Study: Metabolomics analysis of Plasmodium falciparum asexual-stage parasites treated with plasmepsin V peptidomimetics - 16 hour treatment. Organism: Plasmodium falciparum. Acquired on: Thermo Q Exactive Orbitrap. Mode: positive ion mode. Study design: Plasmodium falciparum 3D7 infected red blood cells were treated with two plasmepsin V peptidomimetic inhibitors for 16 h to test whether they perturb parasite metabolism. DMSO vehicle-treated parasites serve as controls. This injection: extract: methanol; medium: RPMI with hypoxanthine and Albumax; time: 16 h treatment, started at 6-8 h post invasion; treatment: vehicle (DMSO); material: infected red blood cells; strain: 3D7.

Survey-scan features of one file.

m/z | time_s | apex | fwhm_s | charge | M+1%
758.631 | 937 | 1.0e5 | 19 | 1 | 63
646.654 | 937 | 4.6e4 | 38 | - | -
216.057 | 937 | 4.2e4 | 9 | - | -
302.898 | 937 | 3.8e4 | 15 | - | -
742.651 | 937 | 3.6e4 | 25 | - | -
1058.502 | 937 | 3.6e4 | 13 | - | -
278.080 | 938 | 1.1e5 | 16 | - | -
340.191 | 938 | 7.7e4 | 12 | - | -
340.338 | 938 | 7.5e4 | 7 | - | -
144.006 | 938 | 7.3e4 | 11 | - | -
131.034 | 938 | 5.8e4 | 4 | - | -
142.026 | 938 | 4.9e4 | 9 | - | -
156.101 | 938 | 4.8e4 | 9 | - | -
227.218 | 938 | 4.4e4 | 6 | - | -
212.134 | 938 | 4.4e4 | 8 | - | -
842.607 | 938 | 4.3e4 | 34 | - | -
112.931 | 938 | 4.2e4 | 22 | - | -
149.044 | 938 | 4.1e4 | 5 | - | -
638.699 | 938 | 3.2e5 | 65 | - | -
727.631 | 938 | 6.0e4 | 37 | - | -
416.740 | 938 | 5.9e4 | 30 | - | -
857.590 | 938 | 5.0e4 | 12 | - | -
113.071 | 938 | 4.1e4 | 6 | - | -
777.610 | 939 | 6.5e4 | 28 | - | -
332.788 | 939 | 6.1e4 | 34 | - | -
596.674 | 939 | 3.7e4 | 12 | - | -
615.656 | 939 | 3.5e4 | 18 | - | -
347.166 | 940 | 2.2e5 | 14 | 1 | 20
181.961 | 940 | 1.5e5 | 14 | - | -
578.698 | 940 | 8.0e4 | 56 | - | -
708.653 | 940 | 5.8e4 | 12 | - | -
213.178 | 940 | 4.2e4 | 11 | - | -
523.155 | 940 | 4.1e4 | 13 | - | -
828.584 | 940 | 4.1e4 | 12 | - | -
319.873 | 940 | 3.9e4 | 11 | - | -
338.831 | 941 | 3.4e5 | 64 | - | -
219.917 | 941 | 1.1e5 | 12 | - | -
709.652 | 941 | 4.4e4 | 5 | - | -
595.678 | 941 | 3.6e4 | 13 | - | -
381.078 | 942 | 5.7e4 | 12 | - | -
212.074 | 942 | 4.8e4 | 7 | - | -
989.544 | 942 | 3.7e4 | 26 | - | -
740.654 | 943 | 1.2e5 | 54 | - | -
204.005 | 943 | 1.0e5 | 70 | - | -
558.720 | 943 | 5.1e4 | 17 | - | -
130.966 | 943 | 5.0e4 | 5 | - | -
265.885 | 943 | 3.5e4 | 11 | - | -
280.162 | 943 | 3.4e4 | 11 | - | -
230.247 | 943 | 3.4e4 | 24 | - | -
284.171 | 944 | 2.7e5 | 22 | 1 | 13
316.785 | 944 | 1.6e5 | 58 | - | -
746.210 | 944 | 9.2e4 | 9 | - | -
453.409 | 944 | 6.1e4 | 14 | - | -
222.112 | 944 | 5.9e4 | 25 | - | -
826.585 | 944 | 4.4e4 | 8 | - | -
393.311 | 944 | 4.4e4 | 18 | - | -
1040.521 | 944 | 4.2e4 | 10 | - | -
196.105 | 944 | 3.9e4 | 7 | - | -
938.567 | 945 | 7.8e4 | 12 | - | -
342.266 | 945 | 6.0e4 | 5 | - | -
212.116 | 945 | 4.7e4 | 40 | - | -
880.565 | 945 | 3.8e4 | 5 | - | -
478.741 | 946 | 9.8e4 | 57 | - | -
807.612 | 946 | 6.4e4 | 9 | - | -
789.632 | 946 | 5.2e4 | 6 | - | -
810.607 | 946 | 3.8e4 | 9 | - | -
725.280 | 946 | 3.8e4 | 9 | - | -
677.655 | 947 | 8.7e4 | 18 | - | -
309.058 | 947 | 7.6e4 | 14 | - | -
708.253 | 947 | 5.8e4 | 8 | - | -
739.655 | 947 | 5.3e4 | 5 | - | -
139.018 | 947 | 5.1e4 | 20 | - | -
151.032 | 947 | 5.1e4 | 11 | - | -
1076.476 | 947 | 4.5e4 | 12 | - | -
163.075 | 947 | 3.5e4 | 6 | - | -
169.086 | 947 | 3.5e4 | 8 | - | -
838.611 | 948 | 1.8e5 | 54 | 1 | 43
658.677 | 948 | 6.7e4 | 13 | - | -
779.608 | 948 | 3.7e4 | 11 | - | -
876.567 | 949 | 1.1e5 | 53 | - | -
978.519 | 949 | 6.5e4 | 39 | - | -
707.655 | 949 | 6.2e4 | 8 | - | -
1008.521 | 949 | 5.7e4 | 9 | - | -
577.699 | 949 | 5.6e4 | 8 | - | -
928.541 | 949 | 4.1e4 | 27 | - | -
976.521 | 950 | 6.4e4 | 34 | - | -
757.632 | 950 | 6.1e4 | 7 | - | -
273.073 | 950 | 5.2e4 | 25 | - | -
185.116 | 950 | 4.1e4 | 13 | - | -
266.135 | 950 | 4.0e4 | 9 | - | -
456.351 | 951 | 6.3e4 | 49 | - | -
645.661 | 951 | 4.2e4 | 8 | - | -
695.639 | 952 | 5.4e4 | 9 | - | -
826.591 | 952 | 4.2e4 | 10 | - | -
285.742 | 952 | 3.9e4 | 15 | - | -
814.583 | 953 | 6.4e4 | 7 | - | -
664.642 | 953 | 4.4e4 | 7 | - | -
694.642 | 953 | 3.8e4 | 4 | - | -
614.668 | 954 | 5.7e4 | 7 | - | -
914.535 | 954 | 5.5e4 | 5 | - | -
